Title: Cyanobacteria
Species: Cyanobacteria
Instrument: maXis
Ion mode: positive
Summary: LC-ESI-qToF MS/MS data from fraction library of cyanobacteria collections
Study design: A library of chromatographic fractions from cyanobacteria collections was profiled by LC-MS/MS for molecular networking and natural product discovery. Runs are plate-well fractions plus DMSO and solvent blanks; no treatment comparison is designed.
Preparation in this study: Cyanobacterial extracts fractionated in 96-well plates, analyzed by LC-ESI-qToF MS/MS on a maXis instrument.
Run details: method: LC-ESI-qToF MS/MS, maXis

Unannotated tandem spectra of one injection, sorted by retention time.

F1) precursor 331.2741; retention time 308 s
- ABUNDANT, 50-100%: 331.2748
- LESS ABUNDANT, 15-50%: 219.2099; 237.2205
- LOW ABUNDANCE, 0-15%: 329.2680; 175.1473; 271.2391; 201.1668; 238.2256; 311.2519; 215.1867

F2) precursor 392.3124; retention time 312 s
- ABUNDANT, 50-100%: 392.3130
- LESS ABUNDANT, 15-50%: 353.2576
- LOW ABUNDANCE, 0-15%: 390.2944; 390.2552; 189.1657; 350.7378; 379.8786; 341.8875; 354.2661; 353.1349

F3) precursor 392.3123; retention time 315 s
- ABUNDANT, 50-100%: 353.2568
- LESS ABUNDANT, 15-50%: 392.3156; 354.2579; 390.3003; 390.2638
- LOW ABUNDANCE, 0-15%: 371.2707; 337.2138; 332.2787; 353.3297; 329.1761

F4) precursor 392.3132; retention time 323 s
- ABUNDANT, 50-100%: 353.2535
- LOW ABUNDANCE, 0-15%: 359.3936; 294.8737; 234.8981; 349.1757; 336.8409; 376.3106; 390.2870; 321.9986; 317.0109

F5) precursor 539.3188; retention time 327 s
- ABUNDANT, 50-100%: 539.3209
- LOW ABUNDANCE, 0-15%: 317.1917; 468.7375; 457.8522; 129.1044; 339.1718; 451.4821; 482.1559; 509.9919; 498.4826

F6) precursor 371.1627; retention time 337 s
- ABUNDANT, 50-100%: 371.1615
- LESS ABUNDANT, 15-50%: 369.2363
- LOW ABUNDANCE, 0-15%: 354.3359; 355.3311; 324.6613; 318.2951; 332.3085; 328.0663; 99.0777; 369.2827

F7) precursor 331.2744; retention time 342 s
- ABUNDANT, 50-100%: 331.2738
- LESS ABUNDANT, 15-50%: 329.2169
- LOW ABUNDANCE, 0-15%: 329.7176; 215.1792; 292.1014; 155.0795; 328.7333; 316.0475; 266.2266; 320.2116

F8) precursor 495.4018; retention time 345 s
- ABUNDANT, 50-100%: 495.4005; 493.3126
- LESS ABUNDANT, 15-50%: 443.1888; 475.2775
- LOW ABUNDANCE, 0-15%: 419.1772; 442.1985; 383.1438; 438.8490; 243.1179; 446.5472

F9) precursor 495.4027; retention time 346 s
- ABUNDANT, 50-100%: 495.4001
- LESS ABUNDANT, 15-50%: 493.3102
- LOW ABUNDANCE, 0-15%: 419.1831; 443.1967; 484.7768; 155.1117; 401.1639; 220.1120; 251.1729; 445.5092

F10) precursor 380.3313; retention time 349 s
- ABUNDANT, 50-100%: 380.3306
- LOW ABUNDANCE, 0-15%: 309.2446; 308.2344; 310.2489; 339.3770; 358.1608; 294.2246; 163.9089; 275.1661; 354.7413

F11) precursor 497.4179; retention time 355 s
- ABUNDANT, 50-100%: 497.4135; 495.4034
- LOW ABUNDANCE, 0-15%: 495.3379; 488.7422; 435.8372; 215.1004; 383.1597; 409.0504; 135.0511; 138.0045

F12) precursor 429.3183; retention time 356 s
- ABUNDANT, 50-100%: 429.3162
- LESS ABUNDANT, 15-50%: 427.3061
- LOW ABUNDANCE, 0-15%: 239.0587; 255.0550; 410.3355; 364.1633; 323.7330; 315.1778; 372.1714; 241.1682

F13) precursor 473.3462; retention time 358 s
- ABUNDANT, 50-100%: 473.3431
- LOW ABUNDANCE, 0-15%: 448.1765; 471.3391; 452.1586; 406.2011; 292.9013; 457.2557; 329.2350; 470.3734; 350.3463

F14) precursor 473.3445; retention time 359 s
- ABUNDANT, 50-100%: 473.3424
- LOW ABUNDANCE, 0-15%: 409.7789; 425.2278; 242.9237; 433.1278; 350.9425; 243.1533; 407.1442; 428.0068; 113.0577

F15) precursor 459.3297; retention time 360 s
- ABUNDANT, 50-100%: 459.3279
- LESS ABUNDANT, 15-50%: 457.3060; 394.3266
- LOW ABUNDANCE, 0-15%: 456.3013; 410.2870; 312.3117; 448.0920; 273.1391; 302.1668; 395.3258

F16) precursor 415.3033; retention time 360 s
- ABUNDANT, 50-100%: 415.3015
- LESS ABUNDANT, 15-50%: 413.2830
- LOW ABUNDANCE, 0-15%: 356.2795; 291.8360; 412.2903; 412.3413; 331.9888; 388.1820; 341.2124; 144.0429

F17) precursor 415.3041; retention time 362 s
- ABUNDANT, 50-100%: 415.3032
- LESS ABUNDANT, 15-50%: 413.2904
- LOW ABUNDANCE, 0-15%: 312.8817; 333.1433; 198.1304; 312.8430; 373.1589; 412.2910; 372.1775; 226.1351

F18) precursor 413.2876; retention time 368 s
- ABUNDANT, 50-100%: 413.2842
- LESS ABUNDANT, 15-50%: 371.1614; 266.1511; 372.1722
- LOW ABUNDANCE, 0-15%: 411.3012; 371.9721; 390.2176; 372.0450; 392.2834; 169.0681

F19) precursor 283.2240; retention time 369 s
- ABUNDANT, 50-100%: 283.2256
- LESS ABUNDANT, 15-50%: 266.1409; 275.1482; 207.1740
- LOW ABUNDANCE, 0-15%: 149.0132; 193.1587; 245.2240; 263.2301; 165.1267; 93.0737

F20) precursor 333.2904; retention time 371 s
- ABUNDANT, 50-100%: 333.2896
- LOW ABUNDANCE, 0-15%: 331.2717; 239.2358; 97.1065; 149.1367; 313.2780; 229.0568; 303.0779; 331.1980; 179.1437

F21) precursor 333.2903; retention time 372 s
- ABUNDANT, 50-100%: 333.2891
- LOW ABUNDANCE, 0-15%: 331.2711; 313.2639; 292.1287; 331.2173; 129.1043; 186.8950; 273.2577; 288.1250; 306.0369

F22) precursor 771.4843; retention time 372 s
- ABUNDANT, 50-100%: 771.4860
- LOW ABUNDANCE, 0-15%: 673.1171; 112.0527; 353.1759; 394.3671; 687.7210; 636.5621; 718.2468; 226.9619; 479.2362

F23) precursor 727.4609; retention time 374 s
- ABUNDANT, 50-100%: 727.4555
- LOW ABUNDANCE, 0-15%: 263.0957; 441.3853; 426.3042; 331.1230; 363.1348; 335.1456; 693.8677; 632.2711; 394.3395

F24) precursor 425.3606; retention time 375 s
- ABUNDANT, 50-100%: 425.3584
- LESS ABUNDANT, 15-50%: 385.1828; 288.9219; 239.1572; 217.1133; 147.1192; 191.1830; 333.2232; 183.1536; 279.2485

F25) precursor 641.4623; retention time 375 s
- ABUNDANT, 50-100%: 641.4543; 639.4075
- LOW ABUNDANCE, 0-15%: 553.2991; 269.1933; 631.2604; 401.2544; 290.2065; 391.3611; 513.3907; 320.0834

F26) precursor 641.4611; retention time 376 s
- ABUNDANT, 50-100%: 639.4068; 641.4580
- LOW ABUNDANCE, 0-15%: 639.5155; 328.8342; 323.1636; 616.7181; 546.4057; 638.4648; 364.8622; 539.7916

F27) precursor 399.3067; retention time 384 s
- ABUNDANT, 50-100%: 399.3067
- LESS ABUNDANT, 15-50%: 397.2905
- LOW ABUNDANCE, 0-15%: 271.1572; 272.1525; 302.1639; 161.0928; 147.1169; 264.1461; 365.1670; 163.1073

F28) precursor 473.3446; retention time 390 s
- ABUNDANT, 50-100%: 473.3440
- LOW ABUNDANCE, 0-15%: 471.3282; 361.8314; 377.3267; 430.1099; 470.2081; 470.7823; 453.3401; 364.4218; 269.1510

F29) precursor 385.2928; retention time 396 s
- ABUNDANT, 50-100%: 385.2934
- LOW ABUNDANCE, 0-15%: 230.0824; 175.1071; 348.2789; 201.1143; 281.1948; 245.2222; 199.0423; 336.8596; 324.2279

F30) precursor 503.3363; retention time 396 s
- ABUNDANT, 50-100%: 503.3340; 433.1973
- LESS ABUNDANT, 15-50%: 415.1837; 501.3435; 459.2966; 171.0643; 379.1624; 485.3481; 397.1707; 453.8626

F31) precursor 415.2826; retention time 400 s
- ABUNDANT, 50-100%: 415.2841; 413.2975
- LESS ABUNDANT, 15-50%: 334.6823; 296.8868; 357.1259; 230.1516; 259.8903; 362.3201; 177.0931; 413.0819

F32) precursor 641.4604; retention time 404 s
- ABUNDANT, 50-100%: 641.4588
- LOW ABUNDANCE, 0-15%: 583.4166; 639.3922; 597.4363; 600.4379; 524.7955; 606.4724; 479.3999; 135.0859; 482.5887

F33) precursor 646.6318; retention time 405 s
- ABUNDANT, 50-100%: 270.3139; 643.4705
- LESS ABUNDANT, 15-50%: 644.4803; 271.3163; 646.6335; 642.4735
- LOW ABUNDANCE, 0-15%: 395.3008; 451.3596; 510.3066; 644.6573

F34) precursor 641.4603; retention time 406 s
- ABUNDANT, 50-100%: 641.4595
- LOW ABUNDANCE, 0-15%: 639.3871; 597.4328; 598.4402; 481.4151; 270.3142; 599.4288; 638.4512; 583.4127; 584.4234

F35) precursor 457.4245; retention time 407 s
- ABUNDANT, 50-100%: 455.3322; 283.1733
- LESS ABUNDANT, 15-50%: 421.4004; 177.1110; 252.1642; 133.0844; 275.1054; 415.2734; 361.3481; 421.3487

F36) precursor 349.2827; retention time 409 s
- ABUNDANT, 50-100%: 349.2797; 329.2153
- LESS ABUNDANT, 15-50%: 270.3132
- LOW ABUNDANCE, 0-15%: 330.2169; 248.1821; 331.1808; 307.9688; 331.2098; 291.2007; 302.8836

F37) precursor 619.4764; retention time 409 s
- ABUNDANT, 50-100%: 421.4033; 439.4130
- LESS ABUNDANT, 15-50%: 440.4158; 422.4103; 395.3865; 361.3449; 457.4234; 403.3928; 362.3460; 385.3806

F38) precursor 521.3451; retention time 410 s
- ABUNDANT, 50-100%: 521.3442
- LESS ABUNDANT, 15-50%: 519.3354
- LOW ABUNDANCE, 0-15%: 432.7059; 258.2851; 273.1920; 496.1445; 269.1771; 241.0755; 284.1960; 110.0310

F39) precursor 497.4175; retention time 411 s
- ABUNDANT, 50-100%: 497.4177
- LOW ABUNDANCE, 0-15%: 494.3906; 226.9533; 403.3691; 462.8484; 365.0984; 457.0816; 90.9773; 214.1849; 379.1069

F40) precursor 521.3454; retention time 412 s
- ABUNDANT, 50-100%: 521.3454
- LOW ABUNDANCE, 0-15%: 381.1872; 386.2008; 453.1609; 322.8778; 424.4776; 465.8033; 518.8440; 330.2364; 354.6701

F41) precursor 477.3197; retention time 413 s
- ABUNDANT, 50-100%: 477.3157
- LESS ABUNDANT, 15-50%: 421.4012; 377.3750
- LOW ABUNDANCE, 0-15%: 457.4175; 403.3913; 422.4058; 404.3917; 317.3222; 353.3418; 380.3646

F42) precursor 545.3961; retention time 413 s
- ABUNDANT, 50-100%: 545.3978
- LESS ABUNDANT, 15-50%: 543.2812
- LOW ABUNDANCE, 0-15%: 542.2907; 500.7440; 499.2619; 530.3729; 119.8399; 215.0860; 428.3123; 363.8523

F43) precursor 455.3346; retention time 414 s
- ABUNDANT, 50-100%: 455.3355; 453.2356
- LESS ABUNDANT, 15-50%: 315.1855; 275.1170; 207.1167; 186.0852; 337.0749; 331.1704; 278.8931; 385.3723

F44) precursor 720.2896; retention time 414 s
- ABUNDANT, 50-100%: 720.2875
- LESS ABUNDANT, 15-50%: 717.7835; 717.2809; 718.2784
- LOW ABUNDANCE, 0-15%: 453.1729; 281.0997; 367.1462; 668.2762; 545.3792; 718.5419

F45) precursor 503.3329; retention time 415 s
- ABUNDANT, 50-100%: 501.3742
- LOW ABUNDANCE, 0-15%: 503.3321; 459.3023; 471.3207; 461.8215; 360.2170; 440.8216; 468.2685; 433.1963; 277.0946

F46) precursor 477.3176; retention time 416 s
- ABUNDANT, 50-100%: 477.3165
- LOW ABUNDANCE, 0-15%: 403.3963; 385.3802; 474.4041; 171.0641; 402.2164; 393.1946; 239.1482; 123.1171; 245.0320

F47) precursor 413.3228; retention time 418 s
- ABUNDANT, 50-100%: 413.3228
- LOW ABUNDANCE, 0-15%: 411.3100; 245.1909; 381.2070; 410.3280; 300.1780; 297.6763; 367.1476; 211.1665; 389.1873

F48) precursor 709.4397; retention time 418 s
- ABUNDANT, 50-100%: 641.4606
- LESS ABUNDANT, 15-50%: 642.4620; 642.5570
- LOW ABUNDANCE, 0-15%: 480.4185; 639.4403; 663.4427; 429.1689; 225.0563; 349.1298; 452.8199

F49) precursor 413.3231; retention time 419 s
- ABUNDANT, 50-100%: 413.3249
- LESS ABUNDANT, 15-50%: 411.3074
- LOW ABUNDANCE, 0-15%: 342.8918; 153.0540; 279.1759; 133.0948; 155.9485; 281.0650; 297.1615; 411.2035

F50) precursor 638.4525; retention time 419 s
- ABUNDANT, 50-100%: 329.2142; 581.3977; 479.4055; 329.7140; 638.4498; 569.4130; 309.1477; 636.5198
- LESS ABUNDANT, 15-50%: 328.7159; 172.0392

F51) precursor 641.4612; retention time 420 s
- ABUNDANT, 50-100%: 641.4589
- LESS ABUNDANT, 15-50%: 639.4445
- LOW ABUNDANCE, 0-15%: 595.4146; 581.4031; 479.4086; 477.3956; 582.4099; 597.4272; 583.4127; 638.4836

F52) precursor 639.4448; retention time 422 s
- ABUNDANT, 50-100%: 639.4435
- LESS ABUNDANT, 15-50%: 595.4194
- LOW ABUNDANCE, 0-15%: 477.3860; 596.4186; 433.3658; 478.3904; 183.1243; 597.4254; 479.4118; 581.4113

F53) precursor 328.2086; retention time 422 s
- ABUNDANT, 50-100%: 328.2090
- LOW ABUNDANCE, 0-15%: 219.1685; 172.1305; 219.0222; 316.2180; 319.2086; 239.1976; 326.3792; 210.1641; 228.1738

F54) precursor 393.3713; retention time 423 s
- ABUNDANT, 50-100%: 377.3275
- LESS ABUNDANT, 15-50%: 177.1134; 378.3245; 133.0827; 157.1013; 195.1222
- LOW ABUNDANCE, 0-15%: 301.1547; 391.2859; 363.1656; 379.8094

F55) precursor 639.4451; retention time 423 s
- ABUNDANT, 50-100%: 639.4438
- LOW ABUNDANCE, 0-15%: 595.4194; 479.4050; 596.4120; 477.3929; 637.4433; 594.7794; 345.2726; 597.4212; 364.1635

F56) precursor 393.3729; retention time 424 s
- ABUNDANT, 50-100%: 377.3232
- LESS ABUNDANT, 15-50%: 195.1220; 378.3285; 133.0861; 271.2668
- LOW ABUNDANCE, 0-15%: 107.0699; 247.0986; 160.1235; 391.3390; 357.6864

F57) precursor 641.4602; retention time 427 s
- ABUNDANT, 50-100%: 641.4590
- LESS ABUNDANT, 15-50%: 639.4399
- LOW ABUNDANCE, 0-15%: 477.3843; 479.4048; 285.0996; 313.0863; 207.0508; 596.4113; 315.0651; 330.2968

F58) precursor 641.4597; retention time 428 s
- ABUNDANT, 50-100%: 641.4570
- LESS ABUNDANT, 15-50%: 639.4458; 639.3997
- LOW ABUNDANCE, 0-15%: 576.7693; 318.2349; 330.2928; 340.9595; 562.7831; 314.1155; 384.3181

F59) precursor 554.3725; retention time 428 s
- ABUNDANT, 50-100%: 554.3711
- LESS ABUNDANT, 15-50%: 485.2518
- LOW ABUNDANCE, 0-15%: 408.1215; 551.2798; 536.5329; 551.3598; 139.0823; 284.9148; 503.8129; 487.3885

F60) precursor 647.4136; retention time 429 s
- ABUNDANT, 50-100%: 647.4125
- LOW ABUNDANCE, 0-15%: 485.4565; 485.3568; 644.3572; 486.4634; 645.3770; 644.4901; 297.0652; 413.4137; 449.4376

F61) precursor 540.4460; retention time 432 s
- ABUNDANT, 50-100%: 523.4182; 540.4435; 327.1978; 447.2951; 525.4276; 244.1631; 307.0823; 453.8276; 186.1230; 508.0112

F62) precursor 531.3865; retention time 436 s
- ABUNDANT, 50-100%: 531.3844
- LESS ABUNDANT, 15-50%: 529.2756
- LOW ABUNDANCE, 0-15%: 529.3751; 255.9776; 421.2604; 175.1382; 226.9545; 237.0932; 108.0804; 334.2558

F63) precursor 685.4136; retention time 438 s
- ABUNDANT, 50-100%: 685.4095
- LESS ABUNDANT, 15-50%: 497.3161
- LOW ABUNDANCE, 0-15%: 136.0847; 509.2954; 603.4377; 585.7274; 372.8822; 197.1288; 551.1200; 655.8843

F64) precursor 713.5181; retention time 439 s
- ABUNDANT, 50-100%: 713.5153
- LOW ABUNDANCE, 0-15%: 711.5289; 710.5546; 679.5359; 572.8276; 670.0952; 119.0850; 225.1129; 596.8442; 709.4839

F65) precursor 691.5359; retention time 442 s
- ABUNDANT, 50-100%: 459.4407
- LESS ABUNDANT, 15-50%: 423.4190; 460.4411; 441.4310
- LOW ABUNDANCE, 0-15%: 405.4084; 387.3986; 424.4252; 511.4760; 442.4358; 406.4119

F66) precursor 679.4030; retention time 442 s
- ABUNDANT, 50-100%: 679.4001
- LESS ABUNDANT, 15-50%: 425.1798
- LOW ABUNDANCE, 0-15%: 677.4412; 496.2944; 495.2939; 416.7797; 613.2695; 311.2601; 654.0768; 207.0981

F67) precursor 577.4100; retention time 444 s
- ABUNDANT, 50-100%: 397.3471
- LESS ABUNDANT, 15-50%: 398.3507; 575.4107; 577.4127
- LOW ABUNDANCE, 0-15%: 415.3590; 574.3182; 575.3386; 574.3788; 302.8910; 383.3282

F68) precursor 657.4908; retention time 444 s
- ABUNDANT, 50-100%: 657.4907
- LESS ABUNDANT, 15-50%: 241.1452; 654.4036; 312.2626; 477.3565; 311.2596; 478.3593
- LOW ABUNDANCE, 0-15%: 654.5281; 365.2432; 521.3090

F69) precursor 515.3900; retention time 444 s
- ABUNDANT, 50-100%: 515.3904
- LESS ABUNDANT, 15-50%: 513.3790
- LOW ABUNDANCE, 0-15%: 387.6575; 489.2401; 348.1970; 282.2870; 207.1167; 263.0572; 512.3688; 330.2801

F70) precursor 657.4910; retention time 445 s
- ABUNDANT, 50-100%: 657.4913
- LOW ABUNDANCE, 0-15%: 477.3576; 241.1441; 478.3611; 311.2536; 655.5415; 655.4994; 153.0686; 331.2970; 655.5217

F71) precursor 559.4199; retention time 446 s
- ABUNDANT, 50-100%: 559.4138
- LESS ABUNDANT, 15-50%: 556.4540
- LOW ABUNDANCE, 0-15%: 481.9986; 364.1787; 422.3195; 215.1356; 438.3549; 269.9549; 123.1193; 421.1913

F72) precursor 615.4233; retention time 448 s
- ABUNDANT, 50-100%: 615.4217
- LESS ABUNDANT, 15-50%: 612.5018
- LOW ABUNDANCE, 0-15%: 612.4596; 602.8533; 421.4063; 613.4941; 176.0824; 457.4171; 107.0986; 277.1601

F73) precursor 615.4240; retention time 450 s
- ABUNDANT, 50-100%: 615.4207
- LOW ABUNDANCE, 0-15%: 559.4863; 613.5123; 612.5035; 185.0519; 467.8109; 171.1210; 359.0950; 598.1956; 611.4799

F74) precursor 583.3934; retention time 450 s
- ABUNDANT, 50-100%: 583.3919
- LESS ABUNDANT, 15-50%: 581.2233
- LOW ABUNDANCE, 0-15%: 580.4515; 444.3795; 427.1960; 581.5423; 453.1747; 149.0615; 175.1171; 415.2806

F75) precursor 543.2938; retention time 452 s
- ABUNDANT, 50-100%: 543.2939
- LESS ABUNDANT, 15-50%: 423.3427
- LOW ABUNDANCE, 0-15%: 541.4487; 253.1641; 540.4399; 471.3263; 541.3488; 142.9392; 97.0633; 367.3416

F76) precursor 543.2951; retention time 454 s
- ABUNDANT, 50-100%: 543.2928
- LESS ABUNDANT, 15-50%: 423.3421; 142.9371
- LOW ABUNDANCE, 0-15%: 274.0645; 424.3513; 261.1880; 396.9167; 270.9825; 527.2845; 285.1870

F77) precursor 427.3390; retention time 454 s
- ABUNDANT, 50-100%: 427.3394
- LOW ABUNDANCE, 0-15%: 425.3238; 227.1839; 226.9500; 149.1322; 389.2614; 297.0341; 220.9307; 241.0477; 266.0059

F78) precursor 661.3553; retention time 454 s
- ABUNDANT, 50-100%: 661.3613
- LESS ABUNDANT, 15-50%: 658.4979
- LOW ABUNDANCE, 0-15%: 657.4702; 207.9738; 150.0597; 542.4078; 623.4192; 239.1418; 349.2298; 388.3000

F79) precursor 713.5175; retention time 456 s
- ABUNDANT, 50-100%: 713.5164
- LESS ABUNDANT, 15-50%: 711.4963; 711.4267
- LOW ABUNDANCE, 0-15%: 551.4566; 697.7371; 647.4248; 483.2096; 495.2817; 403.1706; 326.1224

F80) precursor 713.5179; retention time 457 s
- ABUNDANT, 50-100%: 713.5145; 711.4969
- LOW ABUNDANCE, 0-15%: 711.4241; 644.5254; 609.3570; 263.1121; 636.1815; 509.7675; 695.4474; 255.0800

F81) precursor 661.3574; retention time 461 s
- ABUNDANT, 50-100%: 661.3614
- LOW ABUNDANCE, 0-15%: 503.3719; 337.2769; 595.8279; 649.9744; 443.3023; 320.0977; 333.2014; 364.2240; 518.6760

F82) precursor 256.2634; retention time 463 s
- ABUNDANT, 50-100%: 256.2631
- LOW ABUNDANCE, 0-15%: 195.9122; 215.1471; 184.9762; 116.1129; 224.1491; 223.0985; 236.8631; 240.0845; 214.0217

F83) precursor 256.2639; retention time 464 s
- ABUNDANT, 50-100%: 256.2627
- LOW ABUNDANCE, 0-15%: 102.0876; 213.0763; 248.1882; 210.9000; 139.1102; 144.0907; 123.1169; 191.1773; 213.9256

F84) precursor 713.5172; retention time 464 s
- ABUNDANT, 50-100%: 713.5157; 711.4998
- LESS ABUNDANT, 15-50%: 255.0792
- LOW ABUNDANCE, 0-15%: 711.2786; 711.4383; 645.1067; 658.2404; 249.1172; 371.1633; 628.3181

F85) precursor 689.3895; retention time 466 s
- ABUNDANT, 50-100%: 689.3886
- LESS ABUNDANT, 15-50%: 569.4333; 570.4439
- LOW ABUNDANCE, 0-15%: 459.4379; 686.4741; 495.2874; 651.5228; 337.2719; 107.0884; 125.1281

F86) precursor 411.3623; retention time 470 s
- ABUNDANT, 50-100%: 393.3482; 411.3617; 402.2249; 305.1533; 371.7762; 107.0493; 189.0863; 221.0639; 289.1632
- LESS ABUNDANT, 15-50%: 373.6974

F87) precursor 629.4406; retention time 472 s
- ABUNDANT, 50-100%: 629.4334
- LOW ABUNDANCE, 0-15%: 247.0579; 627.3903; 375.2381; 226.9561; 467.4286; 297.1269; 466.5297; 497.4001; 254.1977

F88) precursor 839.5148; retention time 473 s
- ABUNDANT, 50-100%: 839.5092
- LOW ABUNDANCE, 0-15%: 625.3144; 649.3163; 752.4155; 751.4208; 737.4031; 415.1509; 837.4918; 626.3177; 433.2571

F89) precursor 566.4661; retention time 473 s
- ABUNDANT, 50-100%: 566.4655; 485.3799
- LESS ABUNDANT, 15-50%: 550.4663; 330.2946; 344.2666; 269.2256; 564.4684; 133.0645
- LOW ABUNDANCE, 0-15%: 487.3773; 517.3236

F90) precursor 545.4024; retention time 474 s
- ABUNDANT, 50-100%: 545.4018
- LESS ABUNDANT, 15-50%: 543.2943
- LOW ABUNDANCE, 0-15%: 424.3398; 383.2342; 419.1995; 527.2768; 276.1405; 479.3064; 142.9357; 423.3466

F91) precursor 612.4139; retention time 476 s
- ABUNDANT, 50-100%: 612.4124; 610.4885
- LESS ABUNDANT, 15-50%: 609.4797
- LOW ABUNDANCE, 0-15%: 591.4581; 609.9250; 610.4313; 564.4927; 411.3722; 609.3984; 487.8272

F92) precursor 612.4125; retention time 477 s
- ABUNDANT, 50-100%: 612.4128
- LESS ABUNDANT, 15-50%: 610.4930; 609.4896
- LOW ABUNDANCE, 0-15%: 591.4838; 410.7386; 576.1710; 529.3981; 135.1181; 264.1814; 592.4827

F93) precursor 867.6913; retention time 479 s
- ABUNDANT, 50-100%: 867.6887
- LOW ABUNDANCE, 0-15%: 783.6334; 425.1872; 863.5191; 760.0707; 865.5012; 201.0688; 864.5352; 667.9120; 853.7230

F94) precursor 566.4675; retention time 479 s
- ABUNDANT, 50-100%: 566.4682
- LESS ABUNDANT, 15-50%: 485.3799; 478.8269; 550.4711; 564.3528
- LOW ABUNDANCE, 0-15%: 564.4408; 296.2251; 173.1292; 158.9649; 330.2905

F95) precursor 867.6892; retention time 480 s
- ABUNDANT, 50-100%: 867.6899
- LOW ABUNDANCE, 0-15%: 865.5305; 864.5223; 784.6364; 831.4755; 783.6396; 300.1157; 337.2758; 578.1655; 658.7624

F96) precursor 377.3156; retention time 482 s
- ABUNDANT, 50-100%: 377.3139
- LOW ABUNDANCE, 0-15%: 258.1094; 159.1209; 324.6904; 342.8694; 267.0492; 161.1332; 197.0200; 280.9843; 324.1947

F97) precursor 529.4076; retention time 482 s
- ABUNDANT, 50-100%: 529.4073
- LOW ABUNDANCE, 0-15%: 432.2799; 527.2469; 486.3607; 193.1421; 140.1405; 109.1019; 428.0570; 477.8348; 526.4684

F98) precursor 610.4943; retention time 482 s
- ABUNDANT, 50-100%: 610.4911; 529.4113; 608.4817
- LESS ABUNDANT, 15-50%: 593.4815; 308.1369; 482.3644; 522.3997; 565.4917; 503.2376; 607.4643

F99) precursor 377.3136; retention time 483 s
- ABUNDANT, 50-100%: 377.3134
- LOW ABUNDANCE, 0-15%: 375.2498; 326.1874; 107.0865; 135.0569; 243.1165; 157.0963; 271.0647; 142.0105; 265.1726

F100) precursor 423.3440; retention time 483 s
- ABUNDANT, 50-100%: 423.3438
- LOW ABUNDANCE, 0-15%: 310.3489; 421.3301; 242.1926; 334.7222; 375.1111; 369.2097; 421.2242; 327.1263; 369.3130
